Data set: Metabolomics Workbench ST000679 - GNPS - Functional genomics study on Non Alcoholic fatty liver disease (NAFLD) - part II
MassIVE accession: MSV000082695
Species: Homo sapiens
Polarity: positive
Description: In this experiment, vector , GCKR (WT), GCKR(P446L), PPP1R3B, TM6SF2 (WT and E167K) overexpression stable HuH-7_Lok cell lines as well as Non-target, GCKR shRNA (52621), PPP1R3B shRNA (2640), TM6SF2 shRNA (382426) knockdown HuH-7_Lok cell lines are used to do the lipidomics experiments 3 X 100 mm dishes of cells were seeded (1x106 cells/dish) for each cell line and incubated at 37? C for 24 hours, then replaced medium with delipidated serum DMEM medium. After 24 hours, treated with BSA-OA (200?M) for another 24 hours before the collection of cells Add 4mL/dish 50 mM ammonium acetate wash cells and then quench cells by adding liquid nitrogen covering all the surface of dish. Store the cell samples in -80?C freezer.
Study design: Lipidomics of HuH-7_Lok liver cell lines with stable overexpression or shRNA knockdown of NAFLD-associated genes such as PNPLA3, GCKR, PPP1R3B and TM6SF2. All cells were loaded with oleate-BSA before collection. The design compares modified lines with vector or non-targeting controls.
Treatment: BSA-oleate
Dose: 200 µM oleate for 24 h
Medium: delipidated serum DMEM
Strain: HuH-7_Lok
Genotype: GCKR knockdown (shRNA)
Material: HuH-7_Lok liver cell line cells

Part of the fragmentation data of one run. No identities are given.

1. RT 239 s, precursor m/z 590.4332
{"peaks": [[200.1062, 0.026], [291.2310, 0.034], [312.3211, 0.029], [335.2529, 0.027], [427.3137, 0.028], [447.2682, 0.035], [555.3438, 0.026], [573.3101, 0.028], [573.3987, 0.211], [590.4270, 1.000]]}

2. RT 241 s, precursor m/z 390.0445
{"peaks": [[119.0886, 0.135], [149.0230, 1.000], [167.0334, 0.541], [261.1500, 0.301], [263.2479, 0.151], [279.1551, 0.858], [355.2487, 0.351], [355.2794, 0.701], [373.3188, 0.120], [373.3375, 0.270]]}

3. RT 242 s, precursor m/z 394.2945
{"peaks": [[149.0234, 0.646], [150.0266, 0.858], [151.0285, 1.000], [152.0298, 0.416], [167.0349, 0.056], [168.0358, 0.100], [169.0395, 0.167], [281.1658, 0.110], [282.1675, 0.123], [394.2949, 0.942]]}

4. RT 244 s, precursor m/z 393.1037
{"peaks": [[71.0874, 0.052], [113.1327, 0.036], [149.0233, 1.000], [150.0266, 0.873], [151.0284, 0.508], [167.0339, 0.124], [168.0371, 0.126], [169.0387, 0.089], [280.1625, 0.086], [281.1646, 0.100]]}

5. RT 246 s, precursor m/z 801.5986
{"peaks": [[149.0228, 0.262], [150.0258, 0.148], [167.0334, 0.085], [279.1591, 0.076], [280.1613, 0.083], [391.2859, 0.475], [392.2872, 1.000], [393.2909, 0.980], [394.2933, 0.432], [801.5934, 0.595]]}

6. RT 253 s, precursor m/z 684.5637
{"peaks": [[133.0846, 0.017], [177.1104, 0.014], [341.3428, 0.010], [385.3621, 0.010], [415.2498, 0.013], [579.4913, 0.008], [623.5069, 0.009], [667.3632, 0.018], [667.5382, 0.156], [684.5627, 1.000]]}

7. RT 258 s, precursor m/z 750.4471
{"peaks": [[184.0730, 0.086], [185.0771, 0.012], [314.1200, 0.008], [413.2657, 0.119], [567.4468, 0.029], [669.4874, 0.011], [691.4240, 0.037], [691.4490, 0.009], [732.5376, 0.051], [750.4510, 1.000]]}

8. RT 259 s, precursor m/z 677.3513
{"peaks": [[59.0637, 0.096], [286.1682, 0.026], [377.2908, 0.030], [398.2917, 0.021], [413.2632, 0.021], [579.5278, 0.105], [617.2700, 0.090], [617.3256, 0.013], [633.1699, 0.052], [677.3488, 1.000]]}

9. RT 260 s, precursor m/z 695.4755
{"peaks": [[163.1100, 0.018], [219.1733, 0.477], [566.3219, 0.024], [580.5411, 0.091], [678.4343, 0.021], [695.4714, 1.000]]}

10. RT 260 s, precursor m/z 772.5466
{"peaks": [[184.0728, 0.119], [382.3958, 0.007], [382.4131, 0.008], [631.4849, 0.012], [754.5388, 0.221], [770.0711, 0.008], [772.5472, 1.000]]}

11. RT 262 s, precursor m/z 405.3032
{"peaks": [[57.0725, 0.049], [71.0887, 0.061], [127.1487, 0.034], [149.0246, 0.589], [167.0313, 0.092], [261.1421, 0.051], [275.1672, 0.056], [279.1623, 0.069], [322.2153, 0.049], [405.3031, 1.000]]}

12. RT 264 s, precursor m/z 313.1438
{"peaks": [[65.0406, 0.039], [71.0932, 0.035], [91.0545, 0.650], [102.1252, 0.033], [149.0241, 1.000], [205.0868, 0.367], [212.0949, 0.034], [239.0667, 0.064], [296.1985, 0.036], [313.1436, 0.536]]}

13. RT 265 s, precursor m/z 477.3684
{"peaks": [[59.0633, 1.000], [123.0397, 0.033], [376.3029, 0.114], [436.3073, 0.522], [459.4716, 0.252]]}

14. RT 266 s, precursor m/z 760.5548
{"peaks": [[184.0718, 0.107], [219.1800, 0.019], [339.2977, 0.015], [437.3344, 0.012], [601.4838, 0.142], [619.5015, 0.040], [742.4852, 0.039], [742.5231, 0.118], [742.5481, 0.079], [760.5510, 1.000]]}

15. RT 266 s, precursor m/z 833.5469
{"peaks": [[163.1116, 0.028], [219.1740, 0.082], [542.2958, 0.019], [598.3499, 0.159], [704.3994, 0.092], [760.4556, 0.275], [815.5390, 0.027], [816.4975, 0.064], [816.5314, 0.067], [833.5454, 1.000]]}

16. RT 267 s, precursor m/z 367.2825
{"peaks": [[88.1132, 1.000], [89.1162, 0.312], [322.3113, 0.088]]}

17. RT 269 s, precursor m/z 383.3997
{"peaks": [[81.0694, 0.056], [301.1401, 0.800], [338.3484, 0.089], [365.3293, 0.087], [383.3981, 1.000]]}

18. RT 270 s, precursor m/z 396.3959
{"peaks": [[59.0631, 0.792], [338.3421, 0.149], [396.3926, 1.000]]}

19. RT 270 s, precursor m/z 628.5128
{"peaks": [[247.2153, 0.028], [291.2332, 0.046], [350.3322, 0.030], [359.1953, 0.034], [359.2124, 0.067], [485.3460, 0.264], [611.4313, 0.040], [611.4768, 0.059], [611.5037, 0.118], [628.5158, 1.000]]}

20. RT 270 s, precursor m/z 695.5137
{"peaks": [[219.1761, 0.041], [512.4423, 0.208], [580.5267, 0.110], [580.5544, 0.116], [636.4080, 0.010], [636.4346, 0.228], [695.5093, 1.000]]}

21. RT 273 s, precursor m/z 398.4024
{"peaks": [[59.0627, 0.229], [97.1049, 0.049], [155.0338, 0.044], [173.0387, 0.111], [303.3048, 0.135], [304.3049, 0.098], [321.3100, 0.088], [338.3437, 1.000], [339.3516, 0.333], [381.3790, 0.041]]}

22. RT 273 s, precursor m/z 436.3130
{"peaks": [[149.0237, 0.884], [167.0344, 0.167], [261.1501, 0.118], [279.1602, 0.173], [374.2765, 0.113], [376.2886, 0.688], [377.1322, 0.065], [391.2852, 1.000], [419.1593, 0.110], [419.3123, 0.195]]}

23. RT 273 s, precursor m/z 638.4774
{"peaks": [[301.1389, 0.632], [321.0334, 0.035], [377.0923, 0.040], [582.1083, 0.033], [621.3120, 1.000], [638.4752, 0.130]]}

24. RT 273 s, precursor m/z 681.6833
{"peaks": [[344.3508, 1.000], [621.3083, 0.123], [621.3408, 0.038], [664.4722, 0.044], [681.6859, 0.481]]}

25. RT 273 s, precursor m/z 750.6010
{"peaks": [[184.0745, 0.200], [413.2673, 1.000]]}

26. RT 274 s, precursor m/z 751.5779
{"peaks": [[115.1071, 0.010], [173.1565, 0.023], [184.0721, 0.042], [185.0764, 0.013], [413.2663, 0.133], [414.2734, 0.116], [612.4595, 0.011], [733.5624, 0.010], [743.0583, 0.021], [751.5770, 1.000]]}

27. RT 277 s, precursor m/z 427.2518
{"peaks": [[88.1108, 0.057], [164.9823, 0.058], [179.0005, 0.147], [180.9727, 0.034], [247.0641, 0.108], [261.0774, 0.032], [263.0584, 0.022], [329.1400, 0.024], [409.3553, 0.041], [427.2527, 1.000]]}

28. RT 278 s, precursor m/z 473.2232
{"peaks": [[147.0194, 0.101], [147.1161, 0.032], [165.0302, 0.040], [229.0019, 0.040], [305.0334, 0.045], [361.0963, 0.104], [361.1920, 0.036], [417.1595, 1.000], [473.2224, 0.502]]}

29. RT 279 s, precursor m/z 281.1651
{"peaks": [[121.0265, 0.041], [122.0318, 0.033], [123.0339, 0.048], [149.0232, 0.568], [150.0259, 0.755], [151.0275, 1.000], [206.0881, 0.096], [207.0907, 0.147], [281.1659, 0.256]]}

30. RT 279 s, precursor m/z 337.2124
{"peaks": [[59.0628, 1.000], [279.0925, 0.073], [337.2137, 0.655]]}

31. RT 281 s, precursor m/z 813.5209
{"peaks": [[184.0692, 0.154], [219.1753, 0.124], [377.1854, 0.251], [539.2882, 0.035], [595.3505, 0.182], [628.5383, 0.087], [757.4473, 0.041], [795.5716, 0.111], [795.5968, 0.036], [813.5166, 1.000]]}

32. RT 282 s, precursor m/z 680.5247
{"peaks": [[59.0631, 0.359], [60.0653, 0.046], [184.0730, 0.097], [453.1234, 0.037], [509.1856, 0.182], [565.2461, 0.162], [621.3120, 1.000], [622.3179, 0.077], [678.1970, 0.051], [680.5208, 0.094]]}

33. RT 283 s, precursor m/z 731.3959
{"peaks": [[111.0918, 0.437], [184.0741, 0.153], [185.0866, 0.026], [572.4774, 0.095], [590.4781, 0.064], [621.3120, 0.040], [643.2872, 0.038], [713.5008, 0.085], [713.5434, 0.034], [731.3942, 1.000]]}

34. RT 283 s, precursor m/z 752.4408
{"peaks": [[132.1176, 0.019], [132.1384, 0.466], [184.0709, 0.102], [185.0753, 0.026], [611.4762, 0.028], [621.3033, 0.023], [693.4587, 0.015], [752.4403, 1.000]]}

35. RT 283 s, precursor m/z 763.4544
{"peaks": [[143.1177, 0.299], [143.1530, 1.000], [184.0748, 0.102], [311.2599, 0.055], [578.5309, 0.053], [604.4933, 0.102], [643.2961, 0.136], [703.3105, 0.382], [745.5360, 0.172], [763.4525, 0.852]]}

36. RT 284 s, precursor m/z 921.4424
{"peaks": [[301.1401, 0.167], [643.2946, 1.000], [921.4442, 0.610]]}

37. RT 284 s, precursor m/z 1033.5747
{"peaks": [[412.4174, 0.133], [413.2663, 0.372], [413.4191, 0.087], [643.2916, 0.738], [1033.5717, 1.000]]}

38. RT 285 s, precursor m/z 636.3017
{"peaks": [[184.0743, 0.636], [337.1706, 0.123], [495.4164, 0.149], [495.4420, 0.947], [509.1907, 0.076], [619.2958, 1.000], [619.3199, 0.167], [621.3088, 0.250], [621.3275, 0.709], [636.3090, 0.338]]}

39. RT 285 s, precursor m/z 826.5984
{"peaks": [[125.0002, 0.006], [184.0732, 0.113], [185.0767, 0.008], [599.2339, 0.005], [643.5364, 0.008], [768.5764, 0.007], [808.5832, 0.173], [809.4443, 0.009], [826.5936, 1.000]]}

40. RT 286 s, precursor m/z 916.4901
{"peaks": [[509.1857, 0.054], [565.2455, 0.085], [621.3118, 1.000], [638.3331, 0.474]]}

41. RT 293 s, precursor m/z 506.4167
{"peaks": [[88.1131, 0.611], [116.1054, 0.025], [321.1238, 0.046], [377.1736, 0.018], [377.1861, 0.018], [433.2505, 0.029], [489.2257, 0.019], [489.3113, 0.144], [506.4191, 1.000]]}

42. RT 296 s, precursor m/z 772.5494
{"peaks": [[184.0733, 0.110], [589.4656, 0.007], [589.4899, 0.013], [613.4868, 0.007], [631.4894, 0.010], [631.5405, 0.008], [713.4642, 0.023], [713.4967, 0.007], [754.5435, 0.203], [772.5485, 1.000]]}

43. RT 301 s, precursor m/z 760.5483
{"peaks": [[184.0730, 0.170], [601.5189, 0.150], [619.5192, 0.023], [702.5079, 0.330], [742.5378, 0.465], [760.5506, 1.000]]}

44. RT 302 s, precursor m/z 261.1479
{"peaks": [[98.9744, 1.000], [98.9848, 0.373], [99.9762, 0.125], [99.9863, 0.188], [139.9988, 0.222], [140.0083, 0.222], [156.1062, 0.078], [160.0358, 0.158]]}

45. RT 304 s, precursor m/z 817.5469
{"peaks": [[163.1118, 0.054], [219.1744, 0.189], [364.1882, 0.060], [470.2284, 0.092], [526.2946, 0.102], [632.3332, 0.145], [688.3964, 0.452], [744.4554, 0.245], [800.5277, 0.114], [817.5511, 1.000]]}

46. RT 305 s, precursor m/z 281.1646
{"peaks": [[121.0300, 0.039], [122.0328, 0.043], [149.0230, 0.526], [150.0260, 0.750], [151.0273, 1.000], [206.0880, 0.092], [207.0910, 0.181], [281.1653, 0.267]]}

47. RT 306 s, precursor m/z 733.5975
{"peaks": [[184.0724, 0.228], [675.5434, 1.000], [733.5900, 0.217]]}

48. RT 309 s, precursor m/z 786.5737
{"peaks": [[184.0727, 0.204], [645.5471, 0.022], [728.5233, 0.717], [768.5554, 0.350], [786.5675, 1.000]]}

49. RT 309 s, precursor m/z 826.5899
{"peaks": [[184.0724, 0.190], [549.4872, 0.030], [808.5873, 0.908], [826.5961, 1.000]]}

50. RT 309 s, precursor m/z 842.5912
{"peaks": [[184.0736, 0.145], [341.2972, 0.014], [700.4749, 0.014], [784.5663, 0.011], [806.5642, 0.017], [808.5920, 0.115], [824.5830, 0.247], [825.5460, 0.014], [842.5922, 1.000]]}

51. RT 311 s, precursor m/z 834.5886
{"peaks": [[184.0730, 0.086], [236.2364, 0.039], [492.4766, 0.202], [510.4855, 0.034], [522.3551, 0.030], [705.3979, 0.030], [776.5793, 0.960], [816.5828, 0.263], [834.5914, 1.000]]}

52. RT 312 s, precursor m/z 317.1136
{"peaks": [[59.0672, 0.033], [81.0688, 0.013], [256.9660, 0.157], [282.2557, 0.048], [317.1174, 1.000]]}

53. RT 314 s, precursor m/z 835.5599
{"peaks": [[184.0732, 0.050], [219.1743, 0.069], [364.1860, 0.106], [526.2893, 0.081], [582.3654, 0.100], [723.5383, 0.057], [744.4670, 0.041], [775.4833, 0.051], [777.5882, 0.501], [835.5594, 1.000]]}

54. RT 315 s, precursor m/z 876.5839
{"peaks": [[311.2643, 0.030], [377.3034, 0.035], [577.5182, 0.138], [599.5035, 1.000], [603.5409, 0.058], [858.5953, 0.057], [859.5345, 0.172]]}

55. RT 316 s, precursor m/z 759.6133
{"peaks": [[184.0728, 0.235], [701.5598, 1.000], [759.6108, 0.243]]}

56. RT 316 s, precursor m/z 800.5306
{"peaks": [[184.0728, 0.373], [617.4564, 0.210], [625.5290, 0.040], [641.5149, 0.079], [741.4494, 0.209], [766.5343, 0.045], [782.5707, 1.000]]}

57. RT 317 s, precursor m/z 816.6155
{"peaks": [[184.0727, 0.135], [339.2913, 0.040], [363.2864, 0.028], [675.5272, 0.023], [728.5260, 0.027], [729.5306, 0.124], [757.4131, 0.028], [782.5776, 0.025], [798.5732, 0.085], [816.6043, 1.000]]}

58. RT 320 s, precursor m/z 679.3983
{"peaks": [[184.0734, 1.000], [185.0764, 0.329], [186.0776, 0.144], [677.4017, 0.035], [679.3892, 0.252]]}

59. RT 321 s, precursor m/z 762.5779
{"peaks": [[184.0728, 0.159], [704.5236, 1.000], [762.5750, 0.315]]}

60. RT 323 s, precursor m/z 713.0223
{"peaks": [[516.4803, 0.147], [529.4753, 0.728], [640.4708, 0.146], [652.4664, 0.197], [653.4660, 1.000], [699.5485, 0.585], [704.5129, 0.967], [704.5405, 0.505], [704.5698, 0.181], [713.0248, 0.322]]}

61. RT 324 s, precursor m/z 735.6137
{"peaks": [[184.0736, 0.302], [549.4844, 0.033], [550.4945, 0.331], [676.4775, 0.039], [677.5547, 1.000], [717.5305, 0.030], [717.5820, 0.045]]}

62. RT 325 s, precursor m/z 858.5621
{"peaks": [[184.0743, 0.334], [628.5584, 0.085], [673.5266, 0.686], [699.5331, 0.135], [776.5108, 0.274], [776.5358, 0.109], [782.5660, 0.095], [785.3989, 0.135], [798.4933, 0.227], [800.5784, 1.000]]}

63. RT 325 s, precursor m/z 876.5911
{"peaks": [[313.2738, 0.051], [377.2994, 0.064], [385.2727, 0.052], [577.5119, 0.139], [577.5380, 0.051], [599.5021, 1.000], [603.5368, 0.039], [858.6306, 0.042], [859.5370, 0.175], [876.5877, 0.361]]}

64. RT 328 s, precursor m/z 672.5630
{"peaks": [[236.2365, 0.231], [264.2679, 0.157], [474.4680, 0.116], [492.4788, 0.435], [510.4883, 0.061], [654.5304, 1.000]]}

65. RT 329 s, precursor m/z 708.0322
{"peaks": [[184.0723, 1.000], [185.0766, 0.170], [186.0752, 0.205], [652.4633, 0.387], [667.4316, 0.285], [689.5538, 0.320], [689.5999, 0.175], [704.4949, 0.278], [704.5154, 0.319], [704.5358, 0.339]]}

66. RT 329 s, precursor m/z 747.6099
{"peaks": [[184.0733, 0.334], [575.5029, 0.142], [689.5605, 1.000], [747.6056, 0.456]]}

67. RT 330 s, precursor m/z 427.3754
{"peaks": [[105.0285, 0.047], [121.1004, 0.119], [139.1174, 0.081], [185.1149, 1.000], [203.1271, 0.114], [297.2476, 0.236], [315.2485, 0.256], [383.1692, 0.145]]}

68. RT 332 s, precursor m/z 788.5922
{"peaks": [[184.0725, 0.130], [730.5381, 1.000], [788.5908, 0.247]]}

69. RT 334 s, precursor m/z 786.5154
{"peaks": [[184.0731, 0.146], [385.2724, 0.046], [600.5134, 0.033], [601.5158, 0.695], [627.5331, 0.174], [645.4834, 1.000], [728.5225, 0.323], [768.5496, 0.156]]}

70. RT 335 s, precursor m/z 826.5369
{"peaks": [[184.0737, 0.042], [621.4869, 0.011], [643.4716, 0.124], [767.4634, 0.123], [808.5816, 0.109], [826.5462, 1.000]]}

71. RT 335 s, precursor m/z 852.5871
{"peaks": [[184.0727, 0.390], [353.3023, 0.151], [361.2721, 0.079], [363.2901, 0.325], [375.2898, 0.290], [575.5026, 0.616], [794.5762, 0.104], [817.5429, 0.085], [834.5994, 1.000], [835.5398, 0.250]]}

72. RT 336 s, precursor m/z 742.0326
{"peaks": [[184.0729, 1.000], [569.4476, 0.063], [570.4559, 0.050], [682.4625, 0.126], [693.4452, 0.067], [694.4481, 0.098], [730.5425, 0.816], [731.5425, 0.838], [740.1863, 0.074], [742.0283, 0.317]]}

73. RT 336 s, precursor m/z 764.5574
{"peaks": [[184.0732, 0.199], [575.5043, 1.000], [581.4576, 0.155], [621.4888, 0.042], [623.4951, 0.445], [705.4449, 0.167], [706.5292, 0.148], [730.5430, 0.155], [731.5395, 0.150], [747.5272, 0.070]]}

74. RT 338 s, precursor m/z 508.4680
{"peaks": [[250.2531, 0.059], [262.2530, 0.718], [280.2642, 0.073], [472.4536, 0.089], [490.4630, 1.000], [508.4726, 0.277]]}

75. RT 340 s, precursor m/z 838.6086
{"peaks": [[184.0730, 0.109], [780.5553, 1.000], [838.6046, 0.295]]}

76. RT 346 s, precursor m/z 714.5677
{"peaks": [[184.0732, 0.339], [502.5037, 0.033], [542.4956, 0.180], [573.4877, 0.982], [666.4842, 0.310], [703.5748, 1.000]]}

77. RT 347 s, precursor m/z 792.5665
{"peaks": [[184.0735, 0.110], [339.2899, 0.854], [603.5331, 0.028], [757.5416, 0.055], [775.5492, 0.218], [792.5556, 1.000]]}

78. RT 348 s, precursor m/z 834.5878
{"peaks": [[184.0733, 0.129], [563.3574, 0.026], [576.3757, 0.015], [647.4561, 0.036], [649.5173, 0.128], [675.4841, 0.023], [676.4559, 0.029], [703.5695, 0.042], [703.6021, 0.012], [834.5839, 1.000]]}

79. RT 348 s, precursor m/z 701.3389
{"peaks": [[184.0742, 0.426], [521.5016, 0.051], [559.4748, 0.070], [560.4766, 1.000], [683.5358, 0.046]]}

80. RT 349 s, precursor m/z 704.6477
{"peaks": [[86.0979, 0.039], [125.0004, 0.098], [184.0734, 1.000], [184.9627, 0.053], [185.0757, 0.441], [686.5689, 0.210], [702.3339, 0.090]]}

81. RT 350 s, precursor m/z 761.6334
{"peaks": [[184.0733, 0.243], [576.5049, 0.046], [703.5742, 1.000]]}

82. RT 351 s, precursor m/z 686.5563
{"peaks": [[250.2534, 0.319], [268.2638, 0.035], [488.4823, 0.119], [506.4954, 0.409], [524.5073, 0.085], [668.5476, 1.000], [686.5622, 0.542]]}

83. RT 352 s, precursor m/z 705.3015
{"peaks": [[184.0736, 1.000], [185.0765, 0.354], [186.0778, 0.142], [687.5728, 0.047]]}

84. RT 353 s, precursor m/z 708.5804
{"peaks": [[125.0003, 0.042], [184.0737, 1.000], [185.0767, 0.434], [186.0782, 0.209], [706.2855, 0.049]]}

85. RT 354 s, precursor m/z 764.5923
{"peaks": [[184.0733, 0.165], [623.5040, 0.319], [706.5398, 1.000]]}

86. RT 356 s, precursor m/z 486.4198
{"peaks": [[57.0726, 0.129], [141.1672, 0.105], [155.1814, 0.076], [199.0921, 0.125], [199.1002, 0.086], [253.2953, 0.534], [353.3101, 0.545], [469.3839, 0.750], [469.4243, 0.207], [486.4154, 1.000]]}

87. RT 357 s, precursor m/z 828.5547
{"peaks": [[184.0730, 0.073], [623.5041, 0.008], [645.4829, 0.122], [756.5502, 0.009], [769.4798, 0.112], [770.5681, 0.079], [810.6028, 0.180], [828.5572, 1.000]]}

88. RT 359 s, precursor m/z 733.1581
{"peaks": [[86.0975, 0.035], [125.0003, 0.071], [184.0730, 1.000], [185.0759, 0.156]]}

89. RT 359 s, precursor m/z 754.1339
{"peaks": [[146.9810, 0.101], [184.0730, 0.164], [549.4903, 0.218], [571.4699, 0.667], [695.4624, 1.000]]}

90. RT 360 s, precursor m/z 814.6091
{"peaks": [[184.0728, 0.120], [629.5427, 0.129], [756.5561, 1.000]]}

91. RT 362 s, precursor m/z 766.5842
{"peaks": [[577.5198, 0.848], [623.5054, 0.092], [624.5061, 0.141], [625.5115, 1.000], [707.4609, 0.030], [749.5367, 0.077]]}

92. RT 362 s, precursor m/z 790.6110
{"peaks": [[184.0731, 0.133], [649.5134, 0.034], [732.5538, 1.000], [790.6050, 0.232]]}

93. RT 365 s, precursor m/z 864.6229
{"peaks": [[184.0737, 0.078], [284.2963, 0.031], [522.5263, 0.407], [540.5368, 1.000], [679.5549, 0.038], [702.5927, 0.039], [806.5685, 0.755]]}

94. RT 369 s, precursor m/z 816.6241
{"peaks": [[184.0728, 0.168], [733.5627, 0.056], [758.5711, 1.000], [782.5677, 0.056], [783.5724, 0.054], [816.6185, 0.215]]}

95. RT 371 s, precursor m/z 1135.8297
{"peaks": [[721.5405, 0.267], [732.5641, 0.681], [733.5616, 0.284], [754.5474, 0.315], [755.5292, 0.327], [758.5685, 0.845], [759.5544, 0.244], [759.5900, 0.789], [780.5568, 1.000], [781.5585, 0.317]]}

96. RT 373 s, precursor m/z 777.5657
{"peaks": [[184.0704, 0.150], [476.3071, 0.340], [478.3362, 0.197], [504.3516, 0.190], [575.5042, 0.212], [591.5430, 0.137], [592.5380, 1.000], [636.5148, 0.676], [690.5085, 0.152], [758.5496, 0.173]]}

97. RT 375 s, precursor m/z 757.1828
{"peaks": [[125.0037, 0.030], [184.0740, 1.000], [185.0765, 0.111], [549.4869, 0.039], [597.4893, 0.049], [732.5554, 0.139], [733.5580, 0.147], [754.5358, 0.092], [755.5427, 0.126]]}

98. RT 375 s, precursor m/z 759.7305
{"peaks": [[86.0980, 0.042], [125.0004, 0.103], [184.0735, 1.000], [184.9631, 0.043], [185.0760, 0.417], [757.1514, 0.142]]}

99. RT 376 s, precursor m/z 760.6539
{"peaks": [[125.0001, 0.053], [184.0734, 1.000], [185.0764, 0.519], [186.0779, 0.243], [758.1481, 0.086]]}

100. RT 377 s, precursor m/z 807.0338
{"peaks": [[184.0733, 1.000], [185.0798, 0.048], [623.4993, 0.275], [624.5096, 0.109], [747.4978, 0.184], [747.5294, 0.057], [748.5626, 0.093], [782.5510, 0.051], [782.5949, 0.047], [804.5447, 0.106]]}
